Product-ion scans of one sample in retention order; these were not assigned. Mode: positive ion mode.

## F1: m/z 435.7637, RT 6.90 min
m/z (Th)              relative abundance
-------------------------------------------
147.117               6
268.261               14
299.257               100
357.277               6
397.304               6
415.314               5
422.258               7
433.187               5
433.297               6
435.767               11

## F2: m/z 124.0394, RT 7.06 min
m/z (Th)              relative abundance
-------------------------------------------
77.087                5
124.039               100

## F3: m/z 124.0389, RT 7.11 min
m/z (Th)              relative abundance
-------------------------------------------
113.962               3
124.041               100

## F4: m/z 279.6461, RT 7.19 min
m/z (Th)              relative abundance
-------------------------------------------
104.107               100
136.933               64
149.010               40
152.093               42
167.046               65
175.043               39
184.071               82
221.072               41
222.223               40
260.902               49

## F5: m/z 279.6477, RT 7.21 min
m/z (Th)              relative abundance
-------------------------------------------
81.071                59
104.107               100
136.929               48
172.951               57
184.074               70
185.077               57
210.966               59
256.783               51
268.157               59
270.147               53

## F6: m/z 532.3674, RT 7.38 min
m/z (Th)              relative abundance
-------------------------------------------
121.102               3
137.132               3
167.080               2
184.070               2
201.068               11
226.128               4
260.112               4
529.317               3
530.330               3
532.366               100

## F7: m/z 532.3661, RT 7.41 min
m/z (Th)              relative abundance
-------------------------------------------
81.073                4
201.067               19
213.114               4
226.130               8
243.088               5
260.118               7
265.152               3
530.321               5
530.347               4
532.367               100

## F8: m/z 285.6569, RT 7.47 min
m/z (Th)              relative abundance
-------------------------------------------
136.932               61
139.031               51
184.073               84
190.094               25
210.971               51
228.976               43
263.122               31
266.292               75
267.223               24
277.158               100

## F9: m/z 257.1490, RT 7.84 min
m/z (Th)              relative abundance
-------------------------------------------
83.067                15
95.082                6
140.117               6
182.966               8
217.053               5
219.205               8
239.129               6
239.232               6
250.154               9
257.148               100

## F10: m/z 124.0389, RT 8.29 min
m/z (Th)              relative abundance
-------------------------------------------
88.121                5
124.040               100

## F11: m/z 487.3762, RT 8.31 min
m/z (Th)              relative abundance
-------------------------------------------
130.049               3
313.273               3
341.300               5
342.308               5
343.309               13
466.318               6
484.332               18
485.287               5
485.330               17
487.376               100

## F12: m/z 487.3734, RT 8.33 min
m/z (Th)              relative abundance
-------------------------------------------
121.103               3
188.070               4
341.299               5
343.311               16
344.310               3
423.268               4
466.322               4
484.320               6
485.325               10
487.375               100

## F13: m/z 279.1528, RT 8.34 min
m/z (Th)              relative abundance
-------------------------------------------
81.069                47
131.000               88
140.984               47
149.011               100
151.040               42
158.043               65
191.024               74
228.984               93
265.256               88
276.147               43

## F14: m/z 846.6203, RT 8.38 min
m/z (Th)              relative abundance
-------------------------------------------
104.107               8
146.982               3
341.303               4
487.278               33
488.282               6
546.352               100
547.356               27
548.358               5

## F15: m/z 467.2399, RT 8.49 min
m/z (Th)              relative abundance
-------------------------------------------
124.016               6
149.094               8
155.007               8
327.320               5
425.310               10
426.311               6
447.350               4
450.335               7
465.320               5
467.239               100

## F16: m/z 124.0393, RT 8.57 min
m/z (Th)              relative abundance
-------------------------------------------
109.947               5
124.039               100

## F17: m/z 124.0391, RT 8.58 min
m/z (Th)              relative abundance
-------------------------------------------
78.036                5
84.046                4
96.040                5
124.037               100

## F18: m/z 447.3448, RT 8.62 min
m/z (Th)              relative abundance
-------------------------------------------
120.081               36
149.096               61
165.090               36
166.084               41
197.080               38
357.242               33
430.334               96
431.331               35
445.329               34
447.346               100

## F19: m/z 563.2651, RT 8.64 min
m/z (Th)              relative abundance
-------------------------------------------
431.222               8
433.231               4
489.224               3
504.249               3
527.409               5
560.365               4
560.399               6
561.339               4
561.397               12
563.265               100

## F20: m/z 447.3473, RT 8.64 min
m/z (Th)              relative abundance
-------------------------------------------
121.102               18
143.085               23
149.094               37
165.090               25
197.080               23
327.233               17
427.343               17
430.332               23
445.334               25
447.345               100

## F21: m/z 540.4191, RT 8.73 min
m/z (Th)              relative abundance
-------------------------------------------
144.079               27
184.072               46
340.319               68
341.321               29
355.319               49
381.328               22
382.327               21
523.388               57
538.389               45
540.418               100

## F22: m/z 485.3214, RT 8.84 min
m/z (Th)              relative abundance
-------------------------------------------
159.066               9
187.033               16
305.666               9
321.279               14
465.340               10
482.297               10
482.364               11
483.325               18
483.367               11
485.320               100

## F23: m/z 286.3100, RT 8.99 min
m/z (Th)              relative abundance
-------------------------------------------
95.085                31
182.929               36
205.086               35
209.133               46
227.150               35
254.114               53
259.119               69
266.163               35
273.185               37
284.332               100

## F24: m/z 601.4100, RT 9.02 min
m/z (Th)              relative abundance
-------------------------------------------
147.115               35
159.118               34
175.147               30
229.191               25
341.308               25
407.370               31
598.341               27
599.376               26
599.431               35
601.410               100

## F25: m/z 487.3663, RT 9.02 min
m/z (Th)              relative abundance
-------------------------------------------
223.127               4
234.089               8
311.195               4
467.385               4
473.376               5
484.303               5
484.328               5
484.400               4
485.318               51
487.363               100

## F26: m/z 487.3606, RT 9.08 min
m/z (Th)              relative abundance
-------------------------------------------
81.073                8
97.103                6
119.086               6
205.123               7
234.089               9
262.150               8
429.224               7
484.353               6
485.300               92
485.317               100

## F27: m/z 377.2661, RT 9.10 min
m/z (Th)              relative abundance
-------------------------------------------
196.142               3
208.108               3
245.230               4
287.237               4
303.206               3
316.738               3
355.187               3
375.197               8
375.285               8
377.263               100

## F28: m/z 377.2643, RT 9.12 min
m/z (Th)              relative abundance
-------------------------------------------
137.099               5
187.146               7
193.128               5
202.110               5
214.043               5
259.243               5
341.673               5
375.261               7
375.292               14
377.264               100

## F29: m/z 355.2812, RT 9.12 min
m/z (Th)              relative abundance
-------------------------------------------
123.117               54
189.165               54
245.224               53
263.238               100
313.301               58
331.310               56
337.238               60
338.349               56
353.154               56
353.250               98

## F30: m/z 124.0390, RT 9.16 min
m/z (Th)              relative abundance
-------------------------------------------
78.035                6
124.039               100

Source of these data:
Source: Mus musculus
Instrument: maXis
Study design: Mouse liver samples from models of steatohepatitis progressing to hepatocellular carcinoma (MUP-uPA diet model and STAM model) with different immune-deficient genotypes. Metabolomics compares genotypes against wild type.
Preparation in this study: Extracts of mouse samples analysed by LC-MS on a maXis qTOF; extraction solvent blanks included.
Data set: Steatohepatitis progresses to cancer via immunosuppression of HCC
